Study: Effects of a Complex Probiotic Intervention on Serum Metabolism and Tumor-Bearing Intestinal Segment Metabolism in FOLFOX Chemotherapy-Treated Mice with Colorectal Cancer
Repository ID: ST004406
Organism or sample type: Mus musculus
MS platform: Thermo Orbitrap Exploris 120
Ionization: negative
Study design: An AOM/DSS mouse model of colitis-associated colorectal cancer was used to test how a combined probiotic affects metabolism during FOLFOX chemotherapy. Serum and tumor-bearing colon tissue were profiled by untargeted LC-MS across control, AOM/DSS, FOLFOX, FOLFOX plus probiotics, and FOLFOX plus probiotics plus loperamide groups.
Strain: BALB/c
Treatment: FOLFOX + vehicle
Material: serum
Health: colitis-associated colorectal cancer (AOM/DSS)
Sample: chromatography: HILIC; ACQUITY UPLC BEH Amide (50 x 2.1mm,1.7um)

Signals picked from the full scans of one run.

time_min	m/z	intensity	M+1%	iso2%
1.16	173.004	8.4e4	-	-
1.16	266.042	7.5e4	-	-
1.17	110.898	1.6e6	-	-
1.17	794.542	1.3e6	47	40
1.17	840.529	6.7e5	39	47
1.17	816.529	5.0e5	49	-
1.17	96.922	4.5e5	-	-
1.17	818.539	3.2e5	-	-
1.17	241.011	2.8e5	-	-
1.17	307.083	2.7e5	-	-
1.17	186.113	2.1e5	-	-
1.17	144.869	2.1e5	-	-
1.17	125.900	2.0e5	-	-
1.17	146.866	2.0e5	-	-
1.17	164.839	1.9e5	-	-
1.17	868.463	1.5e5	-	-
1.17	281.014	1.4e5	-	-
1.17	345.154	1.4e5	-	-
1.17	182.834	1.1e5	-	-
1.17	738.539	1.0e5	-	-
1.17	765.565	1.0e5	-	-
1.17	915.525	9.6e4	-	-
1.17	851.655	9.5e4	-	-
1.17	373.053	6.6e4	-	-
1.18	134.894	1.6e6	-	-
1.18	222.026	7.7e5	-	-
1.18	811.550	3.1e5	56	44
1.18	112.895	2.5e5	-	-
1.18	162.842	1.6e5	-	-
1.18	160.024	1.1e5	-	-
1.18	224.022	1.1e5	-	-
1.19	97.965	1.5e5	-	-
1.22	517.988	2.0e5	-	-
1.22	952.018	1.3e5	-	-
1.23	308.072	1.1e6	-	-
1.23	245.077	1.0e6	16	-
1.23	230.024	7.5e5	-	-
1.23	978.013	3.7e5	-	-
1.23	498.989	3.7e5	-	-
1.23	801.337	3.5e5	-	-
1.23	229.011	3.4e5	-	-
1.23	231.027	3.4e5	-	-
1.23	497.658	2.7e5	-	-
1.23	500.320	2.6e5	-	-
1.23	259.021	2.6e5	-	-
1.23	516.657	1.9e5	-	-
1.23	243.027	1.9e5	-	-
1.23	551.992	1.8e5	-	-
1.23	210.982	1.8e5	-	-
1.23	229.030	1.7e5	-	-
1.23	198.953	1.6e5	-	-
1.23	215.020	1.5e5	-	-
1.23	980.343	1.4e5	-	-
1.23	1019.005	1.3e5	-	-
1.23	875.667	1.2e5	-	-
1.23	305.008	1.1e5	-	-
1.23	1025.018	1.1e5	-	-
1.24	142.972	9.0e5	-	-
1.24	837.337	7.4e5	26	-
1.24	1050.015	6.2e5	-	-
1.24	193.978	5.9e5	-	-
1.24	371.075	5.3e5	-	-
1.24	784.335	4.1e5	-	-
1.24	693.333	4.0e5	-	-
1.24	802.002	3.5e5	-	-
1.24	783.669	3.2e5	-	-
1.24	498.324	3.1e5	-	-
1.24	697.327	2.9e5	-	-
1.24	112.051	2.9e5	-	-
1.24	944.674	2.6e5	-	-
1.24	785.667	2.3e5	-	-
1.24	840.997	2.3e5	-	-
1.24	330.480	2.2e5	-	-
1.24	356.981	2.2e5	-	-
1.24	301.981	2.1e5	-	-
1.24	781.672	2.1e5	-	-
1.24	659.995	2.1e5	-	-
1.24	212.032	2.1e5	-	-
1.24	766.001	2.0e5	-	-
1.24	500.986	2.0e5	-	-
1.24	916.508	1.9e5	-	-
1.24	1017.009	1.9e5	-	-
1.24	200.032	1.8e5	-	-
1.24	642.993	1.8e5	-	-
1.24	354.984	1.8e5	-	-
1.24	678.328	1.7e5	-	-
1.24	767.332	1.7e5	-	-
1.24	208.934	1.6e5	-	-
1.24	819.669	1.6e5	-	-
1.24	252.027	1.4e5	-	-
1.24	678.994	1.3e5	-	-
1.24	170.022	1.3e5	-	-
1.24	383.483	1.3e5	-	-
1.24	873.669	1.3e5	-	-
1.24	804.665	1.2e5	-	-
1.24	518.654	1.2e5	-	-
1.24	799.339	1.2e5	-	-
1.24	587.327	1.2e5	-	-
1.24	196.001	1.2e5	-	-
1.24	233.024	9.9e4	-	-
